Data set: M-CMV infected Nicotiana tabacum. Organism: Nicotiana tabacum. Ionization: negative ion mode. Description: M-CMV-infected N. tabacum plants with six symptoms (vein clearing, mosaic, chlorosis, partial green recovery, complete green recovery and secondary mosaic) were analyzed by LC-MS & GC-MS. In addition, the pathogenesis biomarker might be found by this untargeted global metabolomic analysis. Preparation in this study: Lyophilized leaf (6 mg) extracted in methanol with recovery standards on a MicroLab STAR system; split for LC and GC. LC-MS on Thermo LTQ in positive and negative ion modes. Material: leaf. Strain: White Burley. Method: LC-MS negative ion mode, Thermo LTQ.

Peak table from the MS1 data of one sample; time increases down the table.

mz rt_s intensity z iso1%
417.0 96 8.1e2 - -
634.2 96 5.5e2 - -
206.1 96 3.4e3 - -
233.1 96 2.3e3 - -
172.0 96 2.2e3 - -
176.1 96 1.8e3 - -
305.0 96 1.8e3 - -
437.1 96 1.6e3 1 26
268.2 96 1.4e3 - -
299.1 96 9.7e2 - -
234.1 96 7.8e2 - -
327.1 96 7.6e2 - -
414.2 96 7.0e2 - -
490.0 96 5.8e2 - -
400.2 96 5.1e2 - -
175.1 97 2.9e3 - -
217.1 97 2.1e3 - -
377.2 97 1.6e3 - -
414.9 97 1.0e3 - -
330.1 97 7.7e2 - -
363.1 97 6.5e2 - -
416.1 97 6.3e2 - -
421.1 97 1.8e3 1 27
335.0 97 1.3e3 - -
373.1 97 1.2e3 1 38
420.2 97 6.2e2 - -
290.2 98 2.5e3 - -
380.2 98 1.2e3 1 32
369.2 98 1.2e3 - -
260.3 98 6.3e2 - -
549.1 98 5.9e2 - -
263.1 98 1.9e3 - -
666.3 98 1.9e3 1 35
325.1 98 1.3e3 - -
314.6 98 7.7e2 - -
160.1 98 6.6e2 - -
278.5 98 6.6e2 - -
402.3 98 6.2e2 - -
368.2 98 5.1e2 - -
337.1 99 9.1e2 - -
110.2 99 8.8e2 - -
424.1 99 7.7e2 - -
446.2 100 4.8e3 1 25
231.1 100 1.6e3 - -
307.2 100 7.0e2 - -
357.1 100 3.4e3 1 27
309.1 101 3.9e3 1 22
154.1 101 1.6e3 - -
266.1 101 1.5e3 - -
860.0 101 5.6e2 - -
391.2 101 5.5e2 - -
430.2 101 4.3e3 1 21
236.2 101 1.5e3 - -
301.0 102 4.3e3 1 17
369.1 102 3.4e3 1 21
304.2 102 9.0e2 - -
347.1 102 5.6e2 - -
132.2 102 2.3e3 - -
571.2 102 9.3e2 - -
366.9 102 7.6e2 - -
433.3 102 6.9e2 - -
251.1 103 4.0e3 - -
367.2 103 1.2e3 - -
393.2 103 1.1e3 1 30
273.1 103 6.1e2 - -
384.4 103 5.4e2 - -
376.2 103 5.1e2 - -
328.1 103 4.9e3 - -
146.0 103 4.7e3 - -
354.9 103 3.1e3 1 22
373.3 103 7.8e2 - -
224.2 103 7.4e2 - -
272.2 103 6.1e2 - -
201.0 104 3.8e3 1 15
351.1 104 1.7e3 - -
190.2 104 1.1e3 - -
419.2 104 6.1e2 - -
666.3 104 1.1e3 1 38
246.1 104 8.7e2 - -
230.9 105 3.8e3 - -
217.0 105 1.7e3 - -
333.1 105 1.2e3 - -
352.2 105 7.7e2 - -
429.2 105 7.0e2 - -
372.2 105 2.1e3 - -
383.2 105 8.4e2 - -
317.9 105 5.8e2 - -
337.2 106 6.6e2 - -
385.1 106 3.3e3 1 23
447.3 106 1.1e3 1 44
290.2 106 8.4e2 - -
379.2 106 7.2e2 - -
319.7 106 5.9e2 - -
343.1 107 3.8e3 - -
263.1 107 2.8e3 1 26
594.2 107 6.5e2 1 41
425.2 107 5.3e2 - -
236.7 107 2.2e3 - -
233.1 107 1.5e3 - -
369.2 107 7.5e2 - -
431.2 107 7.3e2 - -
413.0 107 6.2e2 - -
335.2 108 7.9e2 - -
314.1 108 1.1e3 - -
361.2 108 9.5e2 - -
258.2 108 8.2e2 - -
262.2 108 7.9e2 - -
291.2 108 7.2e2 - -
375.1 108 6.3e2 - -
317.0 109 2.0e3 - -
287.0 109 1.6e3 - -
389.1 109 7.0e2 - -
291.0 109 5.4e2 - -
504.2 109 3.8e3 1 29
292.2 109 6.0e2 - -
429.2 110 8.6e2 - -
258.5 110 5.9e2 - -
189.0 111 1.5e3 - -
381.2 111 1.0e3 - -
421.2 111 7.6e2 - -
155.1 112 2.2e3 - -
311.1 112 2.2e3 1 19
96.3 112 1.5e3 - -
399.4 112 6.2e2 - -
317.3 112 5.8e2 - -
504.2 113 3.7e3 1 29
433.2 113 2.8e3 1 26
329.1 113 1.2e3 - -
509.2 113 2.5e3 1 26
345.1 113 2.2e3 - -
285.0 113 1.1e3 - -
304.1 113 6.5e2 - -
337.1 114 2.8e3 1 24
346.1 114 1.4e3 - -
206.3 114 1.1e3 - -
347.1 114 8.9e2 - -
256.2 115 3.5e3 1 29
230.1 115 2.5e3 - -
218.0 115 2.3e3 - -
242.1 115 1.9e3 - -
244.0 115 1.8e3 - -
342.2 115 1.7e3 - -
384.2 115 1.6e3 - -
315.1 115 1.6e3 1 25
229.1 115 1.6e3 - -
452.2 115 1.4e3 - -
344.2 115 1.3e3 - -
385.2 115 1.2e3 - -
359.2 115 1.2e3 - -
215.1 115 1.1e3 - -
352.1 115 1.1e3 - -
373.2 115 1.0e3 - -
539.5 115 9.6e2 - -
343.1 115 9.5e2 - -
341.3 115 8.8e2 - -
386.3 115 8.2e2 - -
540.5 115 7.2e2 - -
451.3 115 7.1e2 - -
366.4 115 6.7e2 - -
398.3 115 5.6e2 - -
555.4 115 5.4e2 - -
307.2 115 4.2e3 1 18
254.4 115 2.6e3 - -
231.1 115 2.1e3 - -
240.1 115 1.5e3 - -
217.0 115 1.4e3 - -
289.2 115 1.3e3 - -
383.2 115 1.3e3 - -
259.1 115 1.2e3 - -
358.2 115 1.1e3 - -
258.2 115 1.1e3 - -
274.2 115 9.9e2 - -
382.1 115 9.4e2 - -
712.4 115 8.2e2 - -
216.1 115 7.5e2 - -
553.2 115 5.8e2 - -
228.1 116 1.1e3 - -
270.2 116 2.8e3 - -
245.1 116 1.9e3 - -
176.1 116 1.5e3 - -
333.1 116 1.1e3 - -
235.1 116 1.0e3 - -
275.2 116 7.7e2 - -
400.2 116 7.6e2 - -
222.0 117 2.1e3 - -
236.0 117 1.8e3 - -
210.0 117 1.6e3 - -
369.1 117 1.5e3 1 37
248.1 117 1.4e3 - -
551.2 117 1.3e3 1 26
247.2 117 1.1e3 - -
351.1 117 1.1e3 - -
435.1 117 7.7e2 - -
431.1 117 7.5e2 - -
457.3 117 7.4e2 - -
449.3 117 6.5e2 - -
243.1 117 2.8e3 - -
86.4 117 1.6e3 - -
403.2 117 1.4e3 1 41
208.1 117 8.1e2 - -
326.1 117 5.5e2 - -
238.1 117 5.1e2 - -
515.3 118 1.8e3 1 28
445.2 118 1.1e3 - -
317.2 118 1.0e3 - -
327.1 119 3.1e3 1 21
265.2 119 1.4e3 - -
419.2 119 1.1e3 - -
335.2 119 1.1e3 1 28
331.1 119 9.7e2 - -
111.2 119 2.7e3 - -
266.1 119 1.8e3 - -
267.0 119 7.0e2 - -
399.1 120 1.4e3 - -
329.1 120 1.0e3 - -
504.2 120 1.8e3 - -
431.3 120 1.1e3 1 29
278.2 120 9.4e2 - -
416.2 120 5.2e2 - -
481.2 121 9.0e2 - -
377.2 121 7.9e2 - -
400.7 121 5.5e2 - -
90.3 121 2.8e3 - -
324.2 121 2.0e3 1 37
401.2 121 8.7e2 1 43
309.1 121 6.4e2 - -
482.2 121 5.2e2 - -
436.2 122 2.8e3 1 24
403.3 122 1.7e3 1 35
592.2 122 1.5e3 1 31
345.2 122 1.3e3 - -
445.3 122 1.0e3 1 43
352.4 123 7.5e2 - -
252.1 123 1.5e3 - -
132.2 124 3.2e3 - -
504.2 124 2.4e3 1 34
382.2 124 2.0e3 - -
407.2 124 1.1e3 - -
489.1 124 1.1e3 - -
454.0 124 7.2e2 - -
234.1 124 5.8e2 - -
408.2 124 5.7e2 - -
353.1 124 4.6e3 1 22
449.3 124 1.5e3 1 33
278.6 124 7.2e2 - -
96.3 125 1.7e3 - -
224.1 125 1.3e3 - -
499.2 125 8.3e2 - -
294.1 125 3.2e3 - -
257.0 125 1.6e3 - -
411.1 125 1.0e3 1 39
293.2 125 5.6e2 - -
624.2 125 5.3e2 - -
160.2 126 8.2e2 - -
314.4 126 5.5e2 - -
250.3 126 1.6e3 - -
324.9 126 5.4e2 - -
182.1 127 3.6e3 - -
295.8 127 2.8e3 - -
289.3 127 2.6e3 - -
337.2 127 2.0e3 1 30
297.1 127 1.1e3 - -
683.3 127 5.8e2 1 37
295.3 127 2.3e3 - -
222.7 127 2.3e3 - -
315.2 127 1.3e3 - -
296.3 127 9.8e2 - -
401.1 128 6.1e2 - -
340.7 128 6.1e2 - -
595.2 128 8.9e2 - -
491.3 128 5.9e2 - -
298.3 128 5.5e2 - -
188.1 129 4.2e3 - -
509.2 129 1.6e3 1 24
236.3 129 1.4e3 - -
529.3 129 2.5e3 - -
272.1 129 1.8e3 - -
259.1 129 1.1e3 - -
262.2 129 1.1e3 - -
288.3 129 9.2e2 - -
317.6 129 8.0e2 - -
349.3 129 7.9e2 - -
896.4 129 7.8e2 1 51
273.1 129 7.1e2 - -
857.8 129 5.8e2 - -
240.2 129 5.2e2 - -
292.1 130 3.5e3 1 24
191.2 130 2.9e3 - -
331.1 130 2.5e3 1 27
231.1 130 2.3e3 - -
244.1 130 2.2e3 - -
307.9 130 2.0e3 - -
230.1 130 1.8e3 - -
318.5 130 1.7e3 - -
222.2 130 1.6e3 - -
246.1 130 1.6e3 - -
860.4 130 1.2e3 - -
395.4 130 1.2e3 - -
212.1 130 1.1e3 - -
309.2 130 1.0e3 - -
271.2 130 9.3e2 - -
359.3 130 8.0e2 - -
499.2 130 7.9e2 - -
447.3 130 7.1e2 - -
299.2 130 6.8e2 - -
433.1 130 5.9e2 - -
388.2 130 5.8e2 - -
585.3 130 5.3e2 - -
665.4 130 3.5e3 1 21
201.3 130 3.0e3 - -
258.2 130 2.9e3 - -
414.4 130 2.4e3 - -
301.8 130 2.0e3 - -
248.2 130 2.0e3 - -
302.3 130 1.8e3 - -
266.0 130 9.9e2 - -
446.3 130 9.1e2 - -
381.5 130 8.4e2 - -
321.3 130 8.1e2 - -
563.3 130 6.7e2 - -
347.5 130 6.5e2 - -
479.1 130 5.1e2 - -
438.3 131 3.9e3 - -
454.1 131 1.4e3 - -
677.1 131 1.1e3 1 25
291.3 131 1.0e3 - -
382.2 131 7.3e2 - -
858.5 131 6.6e2 - -
516.8 131 6.6e2 - -
132.3 131 3.8e3 - -
295.2 131 2.4e3 - -
251.1 131 1.8e3 - -
373.2 131 1.6e3 1 22
249.2 131 1.6e3 - -
411.3 131 1.5e3 - -
643.4 131 1.1e3 - -
220.1 131 1.0e3 - -
413.2 131 9.0e2 - -
224.1 131 8.2e2 - -
642.4 131 8.1e2 - -
340.2 131 8.0e2 - -
236.2 131 7.8e2 - -
410.2 131 7.7e2 - -
644.4 131 7.3e2 - -
322.1 131 5.9e2 - -
645.6 131 5.9e2 - -
252.2 131 5.8e2 - -
478.3 131 5.5e2 - -
874.4 131 5.4e2 - -
396.2 132 1.7e3 1 26
434.3 132 1.5e3 - -
407.2 132 1.4e3 - -
451.2 132 1.2e3 1 38
450.4 132 1.1e3 - -
429.2 132 8.0e2 - -
311.2 132 7.7e2 - -
335.1 132 6.5e2 - -
245.0 132 3.8e3 - -
386.2 132 1.7e3 - -
317.0 132 7.2e2 - -
423.1 133 1.6e3 - -
383.3 133 8.6e2 - -
357.2 133 6.2e2 - -
377.2 133 7.1e2 - -
403.2 134 6.8e2 - -
798.4 134 6.4e2 - -
365.2 135 8.7e2 1 36
384.4 135 5.5e2 - -
289.0 135 2.6e3 - -
222.9 135 1.9e3 - -
263.1 136 4.6e3 1 23
417.3 136 2.0e3 - -
160.2 136 1.0e3 - -
389.2 136 9.9e2 - -
293.2 136 8.4e2 - -
238.0 136 6.5e2 - -
268.1 136 6.2e2 - -
307.2 136 4.7e3 1 18
351.1 136 3.6e3 1 22
416.3 136 7.4e2 - -
308.2 136 7.0e2 - -
360.4 136 6.2e2 - -
461.2 137 1.3e3 - -
315.1 137 8.8e2 - -
277.4 137 5.4e2 - -
390.2 137 2.3e3 1 36
431.2 137 1.8e3 1 26
398.9 137 1.7e3 - -
407.2 137 1.7e3 1 32
350.2 137 1.6e3 - -
414.2 137 1.6e3 1 45
421.2 137 1.1e3 1 40
277.2 137 8.7e2 - -
406.1 137 8.3e2 - -
420.4 137 8.1e2 - -
429.4 137 5.5e2 - -
398.0 137 5.5e2 - -
218.0 138 1.9e3 - -
388.4 138 9.0e2 - -
593.2 138 5.6e2 - -
